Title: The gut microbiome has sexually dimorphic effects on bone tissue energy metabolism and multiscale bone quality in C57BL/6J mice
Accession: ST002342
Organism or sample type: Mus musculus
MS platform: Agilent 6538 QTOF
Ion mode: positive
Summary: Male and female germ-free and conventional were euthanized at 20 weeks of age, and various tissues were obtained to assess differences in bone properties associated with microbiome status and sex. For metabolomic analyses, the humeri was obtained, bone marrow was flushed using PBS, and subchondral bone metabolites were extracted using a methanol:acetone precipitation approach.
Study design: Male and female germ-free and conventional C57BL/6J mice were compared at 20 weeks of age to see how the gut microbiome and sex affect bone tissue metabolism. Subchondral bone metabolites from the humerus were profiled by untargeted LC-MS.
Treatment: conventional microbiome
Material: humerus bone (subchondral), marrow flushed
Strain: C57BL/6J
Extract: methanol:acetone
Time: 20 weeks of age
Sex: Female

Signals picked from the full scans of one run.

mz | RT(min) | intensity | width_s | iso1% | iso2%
111.088 | 3.91 | 3.1e3 | 10 | - | -
104.701 | 3.91 | 3.0e3 | 11 | - | -
160.132 | 3.93 | 6.4e3 | 18 | - | -
264.839 | 3.93 | 5.4e3 | 10 | - | -
250.862 | 3.93 | 4.5e3 | 15 | - | -
647.361 | 3.93 | 4.0e3 | 8 | - | -
258.896 | 3.96 | 6.1e3 | 12 | - | -
104.620 | 3.96 | 3.7e3 | 16 | - | -
640.354 | 3.98 | 4.2e3 | 7 | - | -
134.028 | 3.98 | 4.0e3 | 16 | - | -
134.016 | 4.02 | 6.7e3 | 10 | - | -
327.984 | 4.02 | 6.6e3 | 7 | - | -
312.009 | 4.02 | 5.9e3 | 7 | - | -
605.892 | 4.05 | 5.0e3 | 11 | - | -
613.880 | 4.05 | 4.8e3 | 10 | - | -
1209.716 | 4.07 | 3.6e3 | 7 | - | -
694.430 | 4.09 | 3.7e3 | 5 | - | -
374.934 | 4.11 | 5.0e3 | 7 | - | -
327.877 | 4.11 | 3.4e3 | 11 | - | -
400.939 | 4.14 | 8.2e3 | 11 | - | -
390.912 | 4.14 | 6.2e3 | 5 | - | -
171.979 | 4.14 | 5.7e3 | 12 | - | -
311.898 | 4.14 | 5.6e3 | 12 | - | -
122.160 | 4.14 | 5.5e3 | 5 | - | -
334.949 | 4.14 | 4.6e3 | 5 | - | -
652.406 | 4.16 | 7.3e3 | 11 | - | -
164.139 | 4.16 | 5.1e3 | 44 | - | -
104.495 | 4.21 | 4.3e3 | 12 | - | -
253.945 | 4.21 | 4.0e3 | 15 | - | -
632.370 | 4.23 | 6.1e3 | 7 | - | -
248.866 | 4.23 | 4.3e3 | 8 | - | -
106.948 | 4.25 | 5.1e3 | 11 | - | -
627.901 | 4.25 | 4.1e3 | 7 | - | -
647.856 | 4.27 | 8.1e3 | 10 | - | -
630.885 | 4.27 | 7.4e3 | 11 | - | -
649.903 | 4.27 | 5.5e3 | 8 | - | -
274.870 | 4.30 | 5.4e3 | 10 | - | -
541.866 | 4.30 | 3.7e3 | 11 | - | -
104.492 | 4.34 | 4.6e3 | 10 | - | -
104.958 | 4.34 | 4.3e3 | 19 | - | -
353.877 | 4.34 | 4.2e3 | 8 | - | -
103.998 | 4.34 | 3.5e3 | 10 | - | -
169.168 | 4.36 | 6.4e3 | 44 | - | -
104.442 | 4.36 | 6.2e3 | 11 | - | -
160.132 | 4.36 | 5.7e3 | 19 | - | -
724.459 | 4.39 | 7.2e3 | 7 | - | -
327.984 | 4.39 | 6.0e3 | 12 | - | -
370.175 | 4.39 | 5.7e3 | 8 | - | -
160.127 | 4.39 | 5.1e3 | 14 | - | -
696.429 | 4.41 | 7.9e3 | 8 | - | -
104.474 | 4.41 | 7.3e3 | 16 | - | -
141.134 | 4.41 | 7.0e3 | 19 | - | -
406.993 | 4.41 | 5.8e3 | 7 | - | -
134.016 | 4.43 | 6.4e3 | 16 | - | -
486.003 | 4.43 | 4.6e3 | 5 | - | -
146.056 | 4.46 | 8.0e3 | 14 | - | -
301.049 | 4.46 | 7.8e3 | 8 | - | -
114.088 | 4.46 | 4.7e3 | 10 | - | -
652.397 | 4.48 | 7.9e3 | 11 | 70 | -
649.912 | 4.48 | 4.3e3 | 7 | - | -
162.047 | 4.50 | 7.8e3 | 7 | - | -
267.107 | 4.52 | 7.0e3 | 7 | - | -
172.130 | 4.52 | 5.6e3 | 5 | - | -
453.164 | 4.55 | 6.5e3 | 19 | - | -
194.015 | 4.55 | 4.0e3 | 7 | - | -
692.369 | 4.57 | 6.3e3 | 8 | - | -
339.009 | 4.57 | 5.5e3 | 8 | - | -
684.385 | 4.59 | 8.2e3 | 7 | - | -
114.891 | 4.59 | 3.9e3 | 5 | - | -
676.393 | 4.61 | 6.0e3 | 5 | - | -
240.241 | 4.61 | 5.2e3 | 23 | - | -
690.878 | 4.66 | 7.3e3 | 7 | 77 | -
740.451 | 4.66 | 5.8e3 | 7 | - | -
680.415 | 4.68 | 4.0e3 | 5 | - | -
105.043 | 4.71 | 7.6e3 | 16 | - | -
121.063 | 4.71 | 7.0e3 | 16 | - | -
487.276 | 4.71 | 4.3e3 | 14 | - | -
489.290 | 4.73 | 4.3e3 | 7 | - | -
772.512 | 4.75 | 8.1e3 | 15 | - | -
461.255 | 4.75 | 7.8e3 | 11 | - | -
585.369 | 4.75 | 7.8e3 | 5 | - | -
172.130 | 4.75 | 5.9e3 | 5 | - | -
461.263 | 4.77 | 8.0e3 | 26 | - | -
780.585 | 4.77 | 7.9e3 | 7 | - | -
226.152 | 4.77 | 5.2e3 | 53 | - | -
698.404 | 4.80 | 7.3e3 | 5 | - | -
706.894 | 4.80 | 5.7e3 | 5 | - | -
261.128 | 4.84 | 6.0e3 | 97 | - | -
130.048 | 4.86 | 7.7e3 | 14 | - | -
188.069 | 4.86 | 7.6e3 | 7 | - | -
784.476 | 4.86 | 6.0e3 | 8 | - | -
158.114 | 4.86 | 5.4e3 | 11 | - | -
460.262 | 4.89 | 6.6e3 | 29 | - | -
693.944 | 4.89 | 6.5e3 | 5 | - | -
271.960 | 4.89 | 6.2e3 | 19 | - | -
738.493 | 4.91 | 7.3e3 | 7 | - | -
676.520 | 4.91 | 5.3e3 | 8 | - | -
123.135 | 4.93 | 7.0e3 | 184 | - | -
192.155 | 4.93 | 4.4e3 | 48 | - | -
123.154 | 4.95 | 3.8e3 | 72 | - | -
